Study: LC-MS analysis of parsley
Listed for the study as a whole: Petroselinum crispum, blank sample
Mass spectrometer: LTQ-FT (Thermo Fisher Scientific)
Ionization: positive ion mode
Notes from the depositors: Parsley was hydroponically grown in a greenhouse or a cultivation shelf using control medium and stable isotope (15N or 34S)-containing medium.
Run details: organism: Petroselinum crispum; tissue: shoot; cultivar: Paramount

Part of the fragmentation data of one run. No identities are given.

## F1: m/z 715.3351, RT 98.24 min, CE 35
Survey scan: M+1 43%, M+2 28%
269.0188 (24) 285.1415 (24) 301.0346 (24) 354.9299 (64) 369.2162 (27) 411.3038 (23) 413.1866 (18) 428.8066 (22)
437.4407 (26) 445.1091 (21) 452.2676 (18) 453.6602 (24) 457.7350 (52) 465.2236 (40) 469.5362 (18) 477.2383 (30)
483.0851 (22) 485.3018 (24) 486.3039 (24) 491.2619 (60) 493.4704 (56) 501.3389 (56) 502.9534 (17) 508.1659 (30)
519.3061 (40) 584.6428 (19) 585.6423 (24) 615.8886 (56) 641.1599 (19) 653.2431 (17) 654.9230 (36) 661.1623 (48)
669.7285 (52) 696.2597 (34) 696.9747 (100) 697.5748 (94)

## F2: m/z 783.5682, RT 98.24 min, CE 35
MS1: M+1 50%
247.1609 (17) 257.3240 (22) 299.2847 (14) 364.4377 (15) 366.4496 (26) 395.1727 (25) 404.2108 (19) 444.3190 (14)
455.2968 (19) 465.3426 (15) 470.4429 (36) 478.4104 (15) 503.4078 (100) 504.5660 (75) 521.4645 (54) 522.3890 (52)
543.1609 (18) 557.7736 (14) 574.5391 (27) 584.2910 (16) 585.2278 (22) 586.2729 (18) 594.4318 (23) 600.4645 (14)
614.5416 (18) 617.1217 (20) 644.1645 (23) 666.1880 (13) 676.5588 (19) 700.3093 (46) 709.3180 (27) 710.5497 (42)
724.1575 (19) 766.1160 (23) 766.7880 (18) 767.4617 (36)

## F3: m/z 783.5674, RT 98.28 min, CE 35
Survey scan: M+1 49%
234.9859 (21) 266.2083 (21) 407.3232 (20) 447.0924 (21) 453.3716 (24) 492.5896 (13) 493.3599 (15) 502.5997 (56)
503.5136 (90) 521.2403 (100) 537.5609 (12) 539.2175 (13) 571.4855 (14) 574.2592 (24) 585.8201 (25) 589.1745 (17)
591.2317 (13) 592.9818 (13) 599.5825 (17) 602.4979 (15) 611.3488 (13) 614.2465 (21) 617.2022 (14) 619.2477 (17)
621.8923 (18) 628.7445 (15) 669.4127 (11) 709.3787 (15) 716.8188 (12) 723.3489 (22) 734.5109 (11) 737.5099 (14)
748.4869 (26) 751.5621 (13) 765.3893 (59) 766.7316 (12)

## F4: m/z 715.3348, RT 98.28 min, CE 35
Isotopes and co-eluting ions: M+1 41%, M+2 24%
237.0132 (17) 239.2436 (17) 302.9695 (15) 323.3898 (17) 325.2458 (26) 337.3264 (30) 381.1346 (20) 387.3740 (16)
391.1722 (17) 429.4346 (14) 445.4348 (30) 469.5048 (17) 488.1936 (18) 491.4678 (26) 506.8218 (20) 514.2620 (16)
519.3618 (85) 557.2303 (22) 581.2509 (19) 582.2919 (15) 583.5562 (16) 585.5353 (23) 591.1728 (14) 616.0279 (18)
626.3260 (16) 627.3627 (21) 640.1497 (29) 642.1068 (31) 645.4252 (23) 653.4752 (29) 657.7933 (46) 661.4877 (14)
678.6850 (41) 695.7811 (19) 696.8380 (100) 697.7394 (57)

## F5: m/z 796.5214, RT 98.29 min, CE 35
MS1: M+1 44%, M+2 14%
260.2227 (19) 305.1451 (22) 322.2019 (29) 340.1797 (31) 448.1169 (30) 453.9554 (21) 466.4736 (27) 472.8920 (34)
501.5690 (96) 502.2264 (28) 505.2662 (25) 511.2155 (26) 526.5760 (30) 532.5723 (26) 550.2793 (39) 578.7682 (31)
590.6481 (37) 600.4985 (39) 603.8937 (22) 607.4724 (45) 634.5160 (100) 645.5668 (24) 684.5867 (87) 693.5011 (83)
697.7697 (22) 723.5091 (26) 735.1064 (41) 736.3474 (29) 738.5667 (43) 742.6813 (41) 743.4521 (28) 750.9493 (31)
761.2786 (97) 762.3685 (29) 766.1184 (43) 778.1924 (44)

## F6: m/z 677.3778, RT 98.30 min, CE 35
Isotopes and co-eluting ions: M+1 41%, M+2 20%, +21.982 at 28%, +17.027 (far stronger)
226.9396 (29) 272.0995 (32) 293.0440 (31) 353.1765 (19) 361.3503 (21) 369.2595 (27) 372.0443 (24) 380.9655 (17)
389.0603 (36) 397.3041 (25) 415.0099 (37) 423.2557 (30) 425.3586 (25) 428.6632 (17) 463.2750 (35) 475.4525 (33)
497.4175 (30) 503.7224 (26) 505.2855 (18) 519.2337 (45) 547.2070 (30) 565.4720 (19) 589.2335 (44) 591.4800 (18)
605.1479 (35) 610.0443 (35) 615.6929 (95) 616.9013 (70) 617.5297 (100) 619.4965 (48) 621.2573 (16) 631.1730 (57)
633.6593 (48) 642.2601 (21) 658.8892 (59) 659.7104 (81)

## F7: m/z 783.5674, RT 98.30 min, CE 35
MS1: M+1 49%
269.0768 (8) 366.2102 (8) 396.3746 (8) 404.1688 (10) 406.8685 (34) 474.5563 (15) 481.3871 (8) 494.5655 (15)
503.3071 (100) 504.4043 (44) 511.2407 (14) 521.1951 (12) 522.0189 (24) 522.6388 (22) 548.8543 (7) 563.7401 (21)
586.5733 (13) 594.2404 (18) 609.2877 (14) 612.7855 (9) 616.4937 (13) 622.3332 (27) 632.2364 (12) 637.2667 (16)
651.6837 (14) 685.9227 (9) 695.6620 (22) 699.4960 (12) 710.3292 (9) 713.2075 (11) 731.4001 (9) 738.7413 (13)
748.4416 (22) 757.7662 (11) 766.4447 (15) 767.2623 (8)

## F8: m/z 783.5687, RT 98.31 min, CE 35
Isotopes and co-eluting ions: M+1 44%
271.1059 (9) 279.3116 (15) 321.1075 (10) 323.0119 (19) 323.8149 (10) 339.3132 (8) 378.9950 (15) 399.3627 (14)
443.1226 (13) 447.2933 (18) 479.3478 (11) 503.3898 (60) 504.2108 (10) 521.2542 (100) 523.4501 (22) 537.4172 (10)
543.2499 (20) 546.3836 (9) 548.3663 (19) 558.9487 (9) 561.4574 (9) 584.9949 (23) 586.3326 (11) 591.1640 (7)
593.4614 (33) 599.4969 (20) 639.2454 (14) 665.1550 (15) 674.0394 (8) 690.7158 (9) 721.0054 (17) 723.7145 (17)
727.6480 (11) 747.1303 (12) 747.7513 (8) 765.6688 (13)

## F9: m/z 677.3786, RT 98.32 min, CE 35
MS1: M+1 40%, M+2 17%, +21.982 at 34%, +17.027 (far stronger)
267.1003 (24) 289.0365 (17) 295.0000 (17) 310.3127 (21) 355.3271 (15) 401.1899 (25) 405.3333 (16) 411.2899 (17)
433.4199 (15) 435.3711 (21) 497.3201 (19) 501.3851 (28) 503.2971 (37) 504.9154 (30) 513.6263 (22) 533.4483 (28)
544.6132 (15) 547.3016 (55) 560.5165 (41) 562.2136 (32) 563.0602 (21) 565.5228 (35) 573.6454 (16) 577.5132 (20)
589.1036 (33) 603.7612 (36) 605.1501 (49) 615.0757 (34) 617.2882 (64) 619.2090 (26) 619.8353 (27) 622.6445 (28)
631.4315 (38) 641.2974 (28) 658.9397 (100) 659.6085 (40)

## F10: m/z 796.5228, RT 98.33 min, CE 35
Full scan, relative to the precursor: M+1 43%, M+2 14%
378.9268 (31) 393.0712 (35) 412.9880 (22) 426.6908 (22) 453.2788 (26) 462.6771 (41) 466.2283 (23) 473.0562 (52)
475.5117 (22) 489.2615 (31) 494.5262 (38) 498.2217 (20) 501.4076 (60) 505.1010 (22) 517.8546 (36) 520.9305 (26)
525.4195 (25) 532.4702 (61) 568.1938 (22) 573.5478 (69) 581.7377 (89) 590.9460 (32) 599.4995 (60) 607.0760 (29)
620.4426 (34) 624.2513 (25) 663.2733 (71) 664.5201 (41) 684.3713 (96) 707.7464 (59) 736.4249 (51) 743.7700 (27)
750.5295 (36) 760.7583 (100) 761.3729 (55) 774.5291 (21)

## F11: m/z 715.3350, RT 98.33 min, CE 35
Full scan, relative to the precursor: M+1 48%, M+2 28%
279.0240 (22) 301.0532 (25) 329.3971 (44) 367.2117 (16) 370.2623 (20) 383.7998 (20) 385.0864 (17) 437.3297 (21)
446.9995 (23) 465.1556 (22) 477.4790 (17) 489.2605 (29) 495.4323 (18) 498.4123 (33) 517.3760 (24) 519.4444 (94)
527.3500 (16) 533.1743 (24) 541.5339 (23) 546.3225 (24) 567.3020 (16) 568.3952 (19) 585.5395 (16) 587.5106 (19)
625.9653 (19) 639.7420 (20) 657.4612 (36) 659.5630 (21) 671.7418 (27) 679.3453 (52) 682.0016 (28) 682.6201 (33)
687.3619 (15) 696.5606 (98) 697.5605 (100) 698.6202 (18)

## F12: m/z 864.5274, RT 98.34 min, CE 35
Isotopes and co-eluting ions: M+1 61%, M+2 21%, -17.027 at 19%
419.4440 (3) 465.3969 (4) 483.4653 (7) 501.4396 (24) 519.3301 (15) 647.6340 (12) 664.4879 (5) 665.2596 (25)
683.1423 (100) 811.0839 (4) 829.1262 (12) 845.8522 (4) 846.9027 (90)

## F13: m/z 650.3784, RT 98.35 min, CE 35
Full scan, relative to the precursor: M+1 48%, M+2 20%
191.0264 (13) 221.1085 (3) 235.0373 (18) 265.0162 (7) 278.8510 (13) 309.1329 (9) 323.0630 (8) 367.0097 (5)
410.9151 (13) 453.1624 (100) 614.1328 (4) 614.9260 (17) 632.8485 (3)

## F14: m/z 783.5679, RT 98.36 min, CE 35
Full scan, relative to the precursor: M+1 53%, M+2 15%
313.0586 (10) 327.2639 (28) 392.0742 (10) 434.1172 (11) 444.2981 (15) 491.1834 (10) 503.5468 (100) 504.4649 (30)
513.7355 (18) 521.6219 (11) 522.4739 (29) 531.4607 (13) 534.0667 (15) 537.8726 (13) 544.1351 (14) 553.5762 (14)
570.4890 (14) 574.5223 (18) 576.6070 (24) 594.4587 (26) 599.6708 (16) 600.2790 (21) 619.0630 (10) 633.8083 (11)
664.6537 (23) 680.4092 (12) 683.4522 (10) 695.9526 (14) 710.1963 (27) 725.1077 (48) 726.6769 (11) 731.4389 (19)
733.4789 (22) 750.5280 (21) 752.7278 (14) 765.4778 (11)

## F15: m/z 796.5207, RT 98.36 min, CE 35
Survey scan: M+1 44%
379.2306 (41) 387.0782 (100) 410.9206 (53) 455.3575 (39) 487.1017 (20) 493.5478 (35) 497.3325 (25) 498.2003 (28)
501.6044 (79) 506.5250 (60) 519.5259 (30) 521.2662 (23) 534.6229 (20) 544.6326 (26) 550.6616 (40) 551.5051 (38)
568.5694 (25) 581.3951 (47) 590.3441 (25) 595.4009 (42) 599.1796 (33) 609.3347 (43) 610.5042 (26) 627.1362 (30)
631.3220 (30) 633.2252 (49) 651.0863 (41) 655.5242 (28) 684.3951 (38) 692.3392 (27) 724.1505 (26) 733.3238 (19)
736.0754 (21) 741.7681 (40) 749.8864 (21) 778.2405 (61)

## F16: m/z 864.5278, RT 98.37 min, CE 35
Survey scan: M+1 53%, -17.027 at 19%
483.3019 (20) 501.4783 (31) 519.3419 (15) 521.4210 (4) 647.2203 (6) 665.1902 (50) 683.0085 (100) 692.4857 (4)
743.3328 (11) 761.6331 (4) 775.6672 (5) 790.3488 (4) 805.2134 (4) 810.6975 (4) 811.3125 (14) 817.7010 (5)
828.8227 (15) 829.5504 (7) 845.9215 (6) 846.5314 (28) 847.1763 (72)

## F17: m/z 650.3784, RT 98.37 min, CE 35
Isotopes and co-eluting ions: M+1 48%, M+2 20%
190.9852 (13) 235.0537 (14) 265.0720 (4) 271.0940 (100) 278.9647 (6) 309.0332 (5) 310.0626 (4) 322.8783 (4)
352.9527 (3) 411.0720 (9) 412.1074 (4) 433.1359 (5) 453.0546 (74) 454.1602 (28) 519.1279 (61) 565.0396 (6)
614.9323 (12) 615.9064 (6) 633.0577 (4)

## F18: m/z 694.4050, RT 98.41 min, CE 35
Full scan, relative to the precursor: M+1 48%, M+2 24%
221.0506 (5) 235.0415 (24) 265.0527 (6) 279.0563 (10) 309.0754 (8) 323.0002 (11) 367.0262 (5) 455.0894 (9)
497.0905 (100) 658.7649 (12)

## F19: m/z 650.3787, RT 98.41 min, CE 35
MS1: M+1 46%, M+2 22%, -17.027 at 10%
190.9306 (17) 221.0321 (4) 235.0250 (16) 264.9786 (7) 278.9579 (12) 308.9940 (10) 322.9886 (8) 352.9133 (4)
367.1172 (4) 411.0903 (13) 453.0238 (100) 614.0836 (4) 614.8271 (19)

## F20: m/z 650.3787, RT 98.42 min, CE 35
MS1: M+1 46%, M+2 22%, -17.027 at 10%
190.9847 (17) 234.9796 (18) 236.0607 (6) 263.1781 (3) 265.1424 (5) 271.0660 (94) 278.8761 (14) 280.0300 (4)
308.9918 (10) 310.0453 (5) 323.0007 (8) 324.0654 (3) 367.0165 (4) 403.1647 (3) 410.9305 (12) 412.0049 (5)
433.1188 (5) 453.0556 (100) 454.1006 (44) 475.2365 (5) 519.1434 (64) 565.1088 (6) 614.6619 (14) 615.4271 (5)
616.0285 (9)

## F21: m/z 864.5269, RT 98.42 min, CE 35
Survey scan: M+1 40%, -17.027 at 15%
441.2941 (4) 443.1464 (4) 445.0297 (4) 462.8595 (3) 465.6699 (4) 483.4164 (21) 501.4227 (30) 519.2648 (26)
629.3163 (7) 647.5758 (13) 665.0709 (83) 683.0594 (100) 683.7554 (4) 690.7899 (3) 759.5057 (3) 811.2581 (4)
828.9758 (20) 847.0505 (100)

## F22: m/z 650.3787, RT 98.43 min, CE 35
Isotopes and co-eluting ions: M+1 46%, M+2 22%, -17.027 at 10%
191.0385 (17) 192.2009 (12) 193.1077 (8) 223.1771 (7) 234.8891 (27) 235.9237 (11) 237.1154 (13) 267.2232 (6)
271.0245 (65) 272.1296 (94) 279.0263 (11) 280.0656 (3) 281.0329 (6) 308.3351 (4) 309.1145 (6) 310.2542 (6)
311.1819 (12) 323.1788 (11) 324.1985 (7) 325.0801 (8) 352.6927 (3) 354.9682 (5) 369.2610 (3) 411.0017 (9)
412.0291 (8) 413.0533 (9) 433.4681 (3) 453.0594 (100) 454.1624 (62) 455.1265 (90) 519.1055 (26) 520.2427 (87)
565.9998 (10) 615.9687 (4) 616.8986 (38) 634.5948 (9)

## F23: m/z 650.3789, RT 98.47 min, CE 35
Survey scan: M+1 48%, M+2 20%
190.9488 (21) 221.0860 (4) 235.0561 (20) 265.0738 (9) 279.0432 (9) 309.1512 (10) 322.9293 (7) 366.9675 (5)
410.9142 (15) 452.4752 (16) 453.1118 (100) 614.7601 (23)

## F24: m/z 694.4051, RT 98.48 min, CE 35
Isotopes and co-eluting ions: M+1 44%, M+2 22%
221.1856 (5) 234.9528 (23) 264.9687 (6) 278.9975 (9) 309.0629 (11) 322.9198 (16) 367.0059 (6) 455.0694 (9)
497.0293 (100) 658.8162 (14)

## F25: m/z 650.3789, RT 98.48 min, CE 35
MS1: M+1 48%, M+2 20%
190.9497 (19) 192.0977 (4) 221.2270 (4) 234.9653 (21) 235.9997 (5) 264.8555 (8) 266.0188 (3) 271.1242 (72)
279.0527 (12) 279.9786 (5) 309.1163 (10) 310.0845 (4) 322.9791 (7) 352.9315 (4) 366.8605 (5) 410.8480 (14)
412.0356 (9) 453.1266 (100) 454.0873 (54) 519.0919 (43) 565.0652 (4) 614.7744 (15) 615.9184 (13)

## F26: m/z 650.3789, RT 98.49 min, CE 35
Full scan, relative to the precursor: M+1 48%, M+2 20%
190.9831 (16) 191.9486 (9) 192.9715 (8) 221.0588 (4) 223.1871 (5) 234.9025 (19) 235.9455 (8) 237.0051 (11)
263.1228 (4) 265.0876 (6) 265.9948 (4) 267.0476 (5) 271.0555 (79) 272.1824 (67) 279.1283 (13) 280.2214 (5)
310.0385 (6) 311.0490 (10) 323.0071 (8) 324.9285 (6) 354.9220 (5) 366.8291 (9) 369.1722 (4) 410.9175 (10)
411.8827 (8) 413.1399 (9) 433.2318 (4) 434.0466 (4) 453.1352 (100) 454.1964 (52) 455.1994 (65) 519.2557 (18)
520.1525 (66) 566.0885 (8) 616.6523 (36) 634.9054 (4)

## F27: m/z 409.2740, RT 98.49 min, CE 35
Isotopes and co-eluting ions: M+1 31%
131.0592 (10) 145.0506 (4) 151.0382 (5) 173.1056 (13) 199.1100 (13) 201.1796 (14) 203.0199 (5) 207.1575 (10)
209.0969 (7) 211.1664 (6) 221.1131 (24) 229.1987 (20) 231.1743 (9) 233.0526 (6) 234.2951 (5) 235.1644 (5)
237.2074 (5) 263.1777 (10) 269.0932 (9) 281.2043 (5) 287.3376 (20) 288.9989 (6) 291.3301 (5) 300.2733 (14)
307.2239 (7) 313.2462 (4) 317.2022 (12) 329.2407 (16) 335.2872 (5) 349.2641 (4) 353.1193 (14) 363.3428 (5)
373.4288 (12) 377.3079 (5) 390.3516 (21) 391.2835 (100)

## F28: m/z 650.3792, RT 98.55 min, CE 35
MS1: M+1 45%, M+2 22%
191.0166 (22) 191.9988 (6) 193.0504 (9) 223.0334 (5) 234.9435 (21) 236.1143 (11) 237.1046 (8) 263.2019 (4)
265.0837 (6) 266.1192 (5) 267.0732 (11) 271.1771 (57) 272.1886 (55) 278.3400 (5) 279.0096 (10) 281.0141 (9)
309.0959 (6) 310.0678 (5) 311.0383 (12) 323.0038 (9) 325.1219 (7) 354.7944 (9) 366.9673 (6) 411.0728 (11)
412.1193 (10) 413.1852 (10) 434.2051 (4) 453.0497 (100) 454.0793 (62) 455.2009 (84) 476.2778 (4) 519.0714 (11)
520.2090 (66) 566.0306 (10) 616.1213 (7) 616.8057 (34)

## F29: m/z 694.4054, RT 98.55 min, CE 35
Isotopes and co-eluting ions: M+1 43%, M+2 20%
221.1461 (5) 235.0576 (25) 265.1080 (7) 279.0590 (12) 308.9814 (10) 322.9262 (15) 367.1771 (3) 455.0586 (14)
496.4984 (10) 497.1862 (100) 658.7082 (11)

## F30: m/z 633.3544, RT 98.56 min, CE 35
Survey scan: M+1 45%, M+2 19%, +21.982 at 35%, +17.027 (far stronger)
221.0877 (7) 223.0176 (11) 285.0051 (7) 295.1779 (7) 339.3716 (8) 345.3399 (10) 349.2711 (6) 378.7864 (6)
395.0650 (6) 404.4653 (6) 443.1967 (7) 449.3472 (17) 457.8794 (20) 491.3309 (7) 498.2284 (7) 515.4000 (8)
541.4628 (13) 543.2530 (11) 545.1880 (27) 547.6865 (13) 553.4531 (6) 559.2653 (8) 573.2742 (32) 574.5074 (12)
575.5356 (9) 577.4630 (5) 580.3641 (20) 587.3582 (11) 591.7858 (5) 598.0159 (10) 599.6790 (8) 601.4755 (5)
603.0922 (6) 613.3275 (7) 615.1747 (100) 615.9479 (4)

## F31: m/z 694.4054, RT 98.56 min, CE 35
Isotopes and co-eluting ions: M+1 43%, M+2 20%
221.1590 (3) 234.9718 (27) 235.9527 (4) 264.8657 (6) 278.9075 (12) 309.0500 (8) 310.0258 (3) 323.0181 (13)
324.0566 (4) 367.1614 (4) 395.2465 (5) 454.4095 (4) 455.2216 (8) 497.0348 (100) 498.1924 (38) 658.2328 (6)
658.8766 (6) 659.6923 (8)

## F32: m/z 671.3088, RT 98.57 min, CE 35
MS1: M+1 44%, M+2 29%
267.0832 (22) 323.2429 (24) 326.2893 (30) 365.1727 (26) 376.3964 (21) 411.2655 (34) 424.7413 (35) 437.5323 (33)
440.9484 (30) 447.3053 (34) 469.5562 (20) 478.0081 (22) 485.4113 (21) 487.9128 (22) 489.1085 (31) 498.3046 (50)
499.3854 (31) 511.4382 (29) 539.2509 (20) 540.3646 (31) 541.2105 (33) 551.3415 (20) 565.4156 (51) 579.5353 (21)
585.3777 (63) 589.7703 (58) 596.4860 (51) 609.4786 (24) 611.2534 (62) 612.9330 (53) 613.7394 (76) 634.9221 (100)
635.6224 (23) 652.6342 (46) 653.5339 (75) 656.7407 (20)

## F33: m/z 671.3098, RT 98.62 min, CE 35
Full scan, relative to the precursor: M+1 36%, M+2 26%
242.1060 (13) 269.0760 (21) 287.0767 (19) 296.9111 (15) 349.0020 (13) 375.3533 (14) 379.3321 (14) 386.0544 (22)
407.0841 (16) 411.5066 (14) 427.2597 (17) 430.2070 (20) 459.2614 (26) 461.1956 (29) 481.0672 (13) 491.1102 (19)
493.4009 (19) 495.0688 (22) 503.4731 (13) 518.5654 (25) 541.5042 (47) 543.4935 (18) 569.3158 (22) 582.1176 (15)
595.3409 (22) 601.3117 (14) 603.0588 (15) 613.2407 (40) 614.0807 (19) 621.7917 (14) 634.7570 (41) 639.1303 (17)
640.5075 (14) 652.4085 (70) 653.4814 (100) 655.6271 (29)

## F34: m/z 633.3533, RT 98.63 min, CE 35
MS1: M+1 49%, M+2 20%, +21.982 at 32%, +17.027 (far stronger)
195.1876 (8) 267.1032 (10) 270.9949 (9) 294.9854 (15) 309.2862 (12) 333.7130 (8) 337.1618 (13) 349.1437 (8)
352.1241 (10) 385.2968 (12) 399.1982 (10) 405.2493 (16) 413.4934 (7) 419.4202 (19) 427.2670 (12) 429.2834 (10)
443.2089 (8) 453.3322 (9) 473.1674 (12) 475.3604 (8) 483.3478 (8) 501.8257 (10) 514.4399 (9) 517.7153 (10)
533.4152 (21) 545.3194 (58) 547.0499 (13) 559.5203 (10) 573.5405 (9) 574.3719 (21) 577.5576 (15) 587.6364 (28)
589.6654 (24) 601.1370 (9) 615.3815 (100) 616.6323 (17)

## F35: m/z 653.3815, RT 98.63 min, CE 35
191.0470 (22) 192.1203 (13) 192.9386 (10) 223.0136 (7) 235.1060 (15) 235.9498 (18) 236.9646 (12) 266.8120 (16)
267.9423 (10) 271.1978 (29) 272.1460 (17) 273.0418 (24) 278.9858 (17) 279.9394 (12) 280.7922 (7) 311.0641 (9)
311.9615 (7) 324.1772 (5) 325.0741 (8) 367.3646 (6) 369.2320 (6) 371.1953 (5) 383.3983 (10) 411.0731 (12)
412.3276 (15) 412.9791 (13) 413.8853 (9) 453.0192 (66) 454.0618 (100) 455.0720 (67) 456.0947 (54) 518.9852 (6)
520.2027 (9) 521.1462 (41) 617.9360 (40) 635.6883 (13)

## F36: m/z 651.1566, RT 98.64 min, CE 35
190.9387 (11) 221.0936 (3) 235.0158 (14) 265.0540 (7) 271.1028 (10) 278.9337 (9) 309.1396 (8) 323.0352 (6)
353.0594 (4) 367.0142 (4) 410.9213 (14) 453.0510 (100) 519.1572 (5) 614.7975 (16)

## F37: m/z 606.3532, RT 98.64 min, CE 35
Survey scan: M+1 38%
191.0473 (24) 221.1465 (4) 234.9968 (8) 265.0062 (12) 278.8441 (11) 309.0750 (11) 323.0192 (6) 352.8355 (4)
367.0140 (15) 409.0114 (100) 570.8732 (23) 588.4474 (5)

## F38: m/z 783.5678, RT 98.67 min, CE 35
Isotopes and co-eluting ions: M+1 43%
317.3075 (9) 363.0054 (5) 365.2672 (4) 366.7401 (5) 370.7614 (4) 401.3732 (6) 421.1661 (8) 447.3724 (14)
467.3825 (7) 502.7775 (11) 503.4401 (100) 507.3653 (12) 520.7209 (8) 521.4594 (58) 523.1858 (6) 543.7198 (5)
548.9846 (6) 569.2856 (6) 575.5639 (8) 585.1118 (6) 593.3977 (14) 601.0173 (5) 603.6182 (5) 608.6525 (5)
624.7902 (6) 650.8329 (5) 686.9301 (5) 699.2405 (8) 707.5693 (4) 709.4506 (6) 719.0572 (7) 723.4594 (5)
726.2300 (5) 748.2173 (10) 764.2725 (10) 765.1576 (8)

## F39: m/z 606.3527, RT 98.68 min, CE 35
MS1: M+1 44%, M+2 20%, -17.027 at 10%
191.0214 (19) 234.9696 (7) 264.9355 (8) 278.9418 (10) 309.0243 (11) 323.2374 (3) 352.8511 (4) 367.0116 (11)
409.0201 (100) 570.0027 (4) 570.9009 (21)

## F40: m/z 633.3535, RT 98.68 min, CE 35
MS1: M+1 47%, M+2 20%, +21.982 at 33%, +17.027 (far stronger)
221.1749 (9) 225.1985 (23) 228.8529 (11) 245.1875 (11) 297.1899 (17) 312.2365 (11) 370.7465 (18) 379.1127 (10)
383.1385 (14) 399.0854 (19) 400.1863 (10) 421.4651 (12) 425.4402 (12) 427.8410 (22) 443.4117 (13) 449.2867 (10)
461.2294 (17) 473.4500 (11) 489.4305 (21) 501.2702 (17) 516.6826 (10) 529.0612 (12) 539.5989 (10) 544.6859 (13)
545.5920 (15) 557.2394 (18) 569.5867 (29) 573.5099 (12) 575.5938 (32) 586.4201 (24) 587.1737 (14) 591.2415 (10)
597.4291 (19) 605.2900 (10) 614.7332 (28) 615.4991 (100)
